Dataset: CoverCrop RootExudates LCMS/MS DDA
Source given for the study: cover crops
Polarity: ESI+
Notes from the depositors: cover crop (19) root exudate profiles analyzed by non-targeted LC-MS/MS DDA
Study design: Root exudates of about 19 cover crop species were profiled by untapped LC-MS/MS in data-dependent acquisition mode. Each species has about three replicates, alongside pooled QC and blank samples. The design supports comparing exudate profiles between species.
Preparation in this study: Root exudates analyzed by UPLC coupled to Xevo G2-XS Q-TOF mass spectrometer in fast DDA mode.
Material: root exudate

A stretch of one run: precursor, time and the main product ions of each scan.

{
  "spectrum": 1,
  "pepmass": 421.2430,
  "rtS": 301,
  "peak_mz": [130.0513, 229.0490, 275.2008, 129.0667, 207.0667, 147.0794, 84.0454, 149.0297, 149.0217, 171.0051, 147.1171, 102.0559, 230.0562, 276.2008, 83.0604, 159.1212, 119.0851, 149.0948, 173.1349, 145.1015, 215.0578, 91.0574, 93.0705, 135.1206, 133.0994, 149.1043, 251.1017, 311.1724],
  "I": [10000, 5337, 4119, 4053, 3296, 3142, 2020, 1401, 1224, 1065, 877, 856, 851, 847, 814, 688, 633, 597, 596, 565, 548, 542, 540, 524, 508, 505, 445, 430]
}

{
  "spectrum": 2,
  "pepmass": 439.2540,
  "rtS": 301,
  "peak_mz": [130.0499, 129.0664, 147.0770, 275.2005, 84.0454, 147.1196, 257.1918, 159.1183, 101.0760, 133.1001, 83.0591, 276.2010, 121.1013, 149.0966, 145.1041, 105.0717, 247.2080, 439.2569, 292.2259, 131.0839, 145.0972, 165.1290, 173.1353, 135.1142, 149.1316, 83.0650, 119.0832, 276.2136],
  "I": [10000, 4006, 3789, 2939, 2263, 822, 737, 618, 600, 591, 550, 485, 476, 461, 420, 363, 360, 351, 332, 315, 303, 288, 282, 281, 275, 275, 273, 273]
}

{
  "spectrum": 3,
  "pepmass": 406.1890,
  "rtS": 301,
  "peak_mz": [365.1964, 365.1822, 366.1979, 347.1870, 307.1508, 133.0907, 278.2129, 216.1659, 321.0493, 213.2030, 307.1656, 376.2276, 136.0436, 298.1380, 181.0485, 266.1601, 366.1865, 109.0620, 130.0448, 364.0546, 243.1199, 150.0527, 131.0613, 156.0892, 319.0711, 365.1340, 149.0264, 113.0611],
  "I": [10000, 3905, 2100, 1591, 1435, 1107, 1060, 982, 858, 826, 826, 795, 733, 733, 702, 702, 690, 686, 686, 686, 639, 624, 608, 608, 608, 608, 592, 561]
}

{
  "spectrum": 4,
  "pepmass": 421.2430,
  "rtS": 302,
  "peak_mz": [130.0511, 229.0478, 275.2015, 207.0666, 129.0662, 147.0772, 149.0237, 84.0447, 163.1146, 133.1017, 119.0858, 171.0040, 276.2045, 257.1895, 83.0606, 147.1176, 102.0551, 84.0517, 149.0324, 145.1011, 173.1339, 149.0998, 239.1803, 131.0868, 101.0714, 197.1365, 292.2274, 105.0677],
  "I": [10000, 5767, 4956, 3765, 3643, 2776, 2512, 2012, 1316, 1260, 959, 954, 869, 789, 770, 720, 705, 682, 678, 668, 646, 637, 632, 625, 555, 500, 495, 475]
}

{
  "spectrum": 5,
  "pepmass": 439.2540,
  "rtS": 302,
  "peak_mz": [130.0507, 129.0665, 275.2021, 147.0777, 84.0447, 83.0616, 257.1896, 133.1033, 147.1204, 105.0710, 159.1160, 131.0868, 276.2044, 84.0518, 131.0542, 102.0542, 107.0879, 163.1097, 101.0717, 119.0827, 161.1426, 93.0713, 117.0711, 149.0961, 133.1101, 145.1000, 149.1324, 247.2117],
  "I": [10000, 4414, 4106, 3611, 1776, 1243, 1036, 921, 728, 692, 659, 635, 619, 589, 572, 455, 445, 428, 417, 417, 392, 388, 353, 346, 336, 330, 319, 319]
}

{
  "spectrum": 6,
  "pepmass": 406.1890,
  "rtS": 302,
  "peak_mz": [365.1965, 365.1829, 366.1959, 347.1900, 245.1284, 269.7326, 233.1136, 114.0965, 118.0730, 154.1284, 165.0781, 389.2775, 254.1839, 325.1648, 113.1178, 138.0914, 281.1419, 388.1918, 167.0667, 290.1323, 307.1643, 209.1132, 269.1327, 233.1919, 319.1881, 161.0770, 324.1820, 379.1570],
  "I": [10000, 3364, 1971, 1470, 825, 704, 648, 633, 633, 591, 591, 577, 549, 535, 521, 521, 521, 521, 493, 493, 479, 465, 465, 437, 437, 422, 422, 422]
}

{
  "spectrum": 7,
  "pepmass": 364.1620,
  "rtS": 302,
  "peak_mz": [318.1852, 349.1682, 307.1531, 347.1846, 319.1871, 212.1078, 224.1418, 132.0811, 319.2024, 200.1100, 258.1141, 289.1457, 224.1531, 199.1120, 303.1598, 329.1764, 240.1040, 216.1358, 105.0715, 146.0967, 131.0546],
  "I": [10000, 1545, 1511, 1432, 1424, 1071, 858, 707, 562, 552, 511, 426, 368, 339, 238, 234, 220, 215, 214, 214, 206]
}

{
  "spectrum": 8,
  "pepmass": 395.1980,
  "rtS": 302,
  "peak_mz": [89.0630, 133.0851, 114.1006, 160.0772, 177.1097, 166.0866, 308.9935, 268.1347, 149.0314, 294.2261, 144.0846, 196.1852, 300.9156, 380.1184, 380.1419, 245.1444, 207.0756, 226.0832, 297.1587, 377.2436, 217.0995, 294.9604, 290.1337, 357.2239, 395.2019, 262.1394, 112.1102, 209.9885],
  "I": [10000, 8672, 7056, 4067, 3320, 3113, 2988, 2781, 2678, 2615, 2490, 2366, 2366, 2117, 2034, 1909, 1882, 1868, 1826, 1826, 1785, 1785, 1743, 1743, 1743, 1702, 1660, 1660]
}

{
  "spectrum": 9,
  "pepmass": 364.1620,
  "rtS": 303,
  "peak_mz": [318.1861, 347.1862, 349.1727, 319.1900, 307.1485, 224.1455, 307.1644, 212.1075, 303.1678, 132.0803, 289.1446, 329.1709, 303.1958, 224.1562, 131.0573, 258.1198, 135.0817, 227.1282, 319.2064, 258.1084, 240.1026, 225.1523, 121.0891],
  "I": [10000, 3298, 1502, 1270, 1253, 1212, 961, 644, 592, 537, 461, 386, 322, 320, 308, 291, 273, 268, 257, 216, 215, 204, 201]
}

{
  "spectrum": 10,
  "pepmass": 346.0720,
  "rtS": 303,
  "peak_mz": [331.0774, 312.1146, 332.0804, 297.0917, 313.1195],
  "I": [10000, 1885, 1329, 1060, 512]
}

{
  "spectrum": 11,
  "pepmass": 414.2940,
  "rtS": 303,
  "peak_mz": [215.1276, 215.1403, 319.2315, 125.0982, 114.0966, 114.0891, 239.1618, 141.0967, 333.1966, 159.1178, 190.1069, 109.0990, 105.0674, 119.0848, 146.1126, 275.2132, 149.0241, 107.0868, 275.1977, 145.1077, 251.1669, 147.1224, 133.0987, 81.0714, 93.0691, 93.0762, 149.1346, 156.0904],
  "I": [10000, 1938, 1569, 1266, 1219, 1212, 1008, 983, 965, 857, 833, 787, 749, 742, 724, 718, 706, 667, 657, 627, 615, 587, 543, 540, 495, 488, 477, 464]
}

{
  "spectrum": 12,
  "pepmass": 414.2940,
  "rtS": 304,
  "peak_mz": [215.1275, 114.0927, 125.0975, 95.0869, 239.1688, 275.1985, 100.0790, 112.1143, 216.1328, 133.1077, 149.0298, 149.1409, 223.1686, 105.0670, 119.0821, 251.1308, 319.2249, 341.6931, 241.0940, 174.0852, 119.0928, 100.1229, 369.0913, 183.1416, 111.0833, 209.1736, 207.0563, 320.2295],
  "I": [10000, 2155, 1448, 1315, 1315, 1182, 1031, 999, 974, 923, 823, 823, 732, 707, 690, 657, 657, 632, 599, 574, 570, 566, 562, 558, 541, 541, 537, 516]
}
